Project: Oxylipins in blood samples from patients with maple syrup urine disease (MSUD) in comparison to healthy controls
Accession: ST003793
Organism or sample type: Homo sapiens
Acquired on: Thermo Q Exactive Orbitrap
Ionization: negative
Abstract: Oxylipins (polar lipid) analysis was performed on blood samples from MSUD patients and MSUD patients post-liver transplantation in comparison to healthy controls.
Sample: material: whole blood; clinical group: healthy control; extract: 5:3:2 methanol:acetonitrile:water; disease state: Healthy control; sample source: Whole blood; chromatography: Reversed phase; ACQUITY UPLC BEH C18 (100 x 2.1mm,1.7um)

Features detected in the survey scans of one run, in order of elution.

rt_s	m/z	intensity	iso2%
79	209.129	1.0e5	-
79	166.086	9.8e4	-
79	211.108	9.7e4	-
79	239.140	7.9e4	-
79	264.136	6.2e4	-
79	138.018	5.5e4	-
79	506.992	5.4e4	-
79	153.018	1.3e5	-
79	190.882	6.3e4	-
79	114.074	5.9e4	-
79	191.947	5.7e4	-
79	268.130	5.7e4	-
79	452.802	5.4e4	-
79	156.998	8.1e4	-
79	232.922	5.5e4	-
80	234.125	1.1e5	-
80	126.066	5.9e4	-
80	332.927	1.6e5	-
80	128.070	1.2e5	-
80	189.007	1.2e5	-
80	110.060	6.1e4	-
80	202.083	6.0e4	-
80	103.014	5.9e4	-
80	205.098	5.5e4	-
80	128.090	5.1e4	-
80	225.124	2.6e5	-
80	133.051	1.7e5	-
80	377.921	1.0e5	-
80	112.998	8.7e4	-
80	577.914	5.6e4	-
80	245.049	5.5e4	-
81	216.124	1.2e5	-
81	173.092	7.7e4	-
81	263.152	5.7e4	-
81	302.899	5.1e4	-
81	232.922	5.7e4	-
82	171.113	8.2e4	-
82	254.067	7.7e4	-
82	264.933	5.3e4	-
82	626.888	1.1e5	-
